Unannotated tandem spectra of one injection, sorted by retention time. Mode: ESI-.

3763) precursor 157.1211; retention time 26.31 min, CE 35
89.8630, 179; 90.9696, 356; 113.0587, 914; 113.0949, 211; 157.1212, 10000

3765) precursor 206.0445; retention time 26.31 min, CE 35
79.9554, 722; 166.0521, 10000; 188.9371, 208

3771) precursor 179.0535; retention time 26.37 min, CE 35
87.0069, 10000; 103.9117, 5171; 138.0875, 6650; 179.0544, 7471

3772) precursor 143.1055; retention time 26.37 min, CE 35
78.9981, 784; 83.0485, 389; 99.0430, 1039; 130.0608, 302; 143.1055, 10000

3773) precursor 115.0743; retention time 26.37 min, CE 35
52.9267, 356; 59.0120, 460; 68.9939, 1555; 71.0120, 10000; 71.0484, 1589; 115.0745, 6191

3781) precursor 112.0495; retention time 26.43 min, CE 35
51.5247, 397; 54.0199, 357; 59.8569, 345; 60.5583, 373; 68.9939, 5420; 78.4724, 430; 112.0496, 10000

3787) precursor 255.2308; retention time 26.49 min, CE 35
79.9703, 83; 166.0521, 184; 251.2334, 93; 255.2308, 10000

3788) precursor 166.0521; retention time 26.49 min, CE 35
68.9939, 596; 79.9554, 3538; 80.9632, 329; 122.9655, 108; 166.0520, 10000

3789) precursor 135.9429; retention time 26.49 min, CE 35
109.9400, 10000; 109.9692, 219; 118.1206, 203; 135.9429, 7134

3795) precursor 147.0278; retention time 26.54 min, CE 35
52.6876, 3774; 54.5195, 4417; 56.6885, 3833; 60.6088, 3943; 84.2907, 4783; 90.2268, 4387; 95.1671, 4187; 97.1836, 4312; 101.5768, 4363; 147.0275, 10000

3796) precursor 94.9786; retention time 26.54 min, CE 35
76.9681, 10000; 94.9786, 8613

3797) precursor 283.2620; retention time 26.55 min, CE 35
124.9632, 99; 161.8134, 98; 166.0519, 241; 283.2620, 10000

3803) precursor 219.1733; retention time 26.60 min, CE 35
219.0812, 98; 219.1167, 50; 219.1384, 96; 219.1734, 10000; 219.2536, 82

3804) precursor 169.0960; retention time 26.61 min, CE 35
71.0120, 608; 125.0951, 429; 140.0692, 277; 145.8275, 197; 169.0959, 10000

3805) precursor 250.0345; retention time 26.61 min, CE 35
79.9556, 249; 166.0521, 10000; 206.0446, 261

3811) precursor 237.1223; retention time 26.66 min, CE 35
124.0738, 111; 134.0254, 87; 166.0521, 2810; 191.1171, 112; 193.1325, 1390; 237.1223, 10000

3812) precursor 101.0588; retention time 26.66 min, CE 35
56.9941, 7202; 57.0328, 198; 60.9913, 4438; 61.9867, 199; 73.0275, 166; 101.0587, 10000

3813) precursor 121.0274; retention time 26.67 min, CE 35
79.9553, 784; 93.0326, 1704; 94.9915, 707; 121.0275, 10000

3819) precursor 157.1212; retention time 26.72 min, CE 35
90.9693, 645; 113.0586, 964; 157.1212, 10000

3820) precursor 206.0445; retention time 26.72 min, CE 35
79.9554, 965; 166.0521, 10000

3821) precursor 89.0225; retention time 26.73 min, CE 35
51.0642, 267; 54.8969, 284; 59.0120, 330; 71.0119, 422; 73.0095, 686; 83.9901, 342; 89.0225, 10000

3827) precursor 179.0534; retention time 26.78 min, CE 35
71.7507, 5796; 85.2661, 6030; 87.0067, 10000; 91.2586, 6616; 95.2272, 6553; 95.3576, 5352; 127.8368, 6929; 138.6018, 6548; 152.5318, 7012; 177.5213, 7080

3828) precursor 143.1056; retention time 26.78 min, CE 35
57.0326, 272; 78.9980, 966; 99.0431, 939; 143.1055, 10000

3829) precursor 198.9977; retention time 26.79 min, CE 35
58.9921, 2253; 68.9939, 2852; 128.9947, 10000; 130.9910, 251; 146.9852, 1484; 180.9415, 449

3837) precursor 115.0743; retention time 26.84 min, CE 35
68.9940, 963; 71.0120, 10000; 71.0484, 1747; 86.0458, 419; 92.9369, 406; 95.1108, 458; 97.0810, 451; 105.0491, 445; 115.0746, 6802

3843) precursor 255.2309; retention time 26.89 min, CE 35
57.9172, 67; 99.8909, 74; 121.1376, 92; 166.0521, 249; 255.2307, 10000

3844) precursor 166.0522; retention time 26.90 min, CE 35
68.9939, 515; 79.9554, 3513; 80.9633, 240; 122.9655, 96; 166.0520, 10000

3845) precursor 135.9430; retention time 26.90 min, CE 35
98.9399, 200; 109.9400, 10000; 135.9429, 6743

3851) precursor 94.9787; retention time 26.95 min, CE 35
76.9681, 10000; 94.9786, 8564

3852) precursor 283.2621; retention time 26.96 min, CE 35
52.0721, 91; 166.0518, 303; 267.2726, 111; 283.2619, 10000

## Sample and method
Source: Mus musculus
Acquired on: Thermo Q Exactive Orbitrap
Health: normal pregnancy (euglycemic)
Treatment: 13C-glucose infusion of dam for 3 hours
Time: embryonic day 18
Genotype: wild type dam
Material: fetal brain
Dataset: Atlas of fetal metabolism during mid-to-late gestation and diabetic pregnancy!
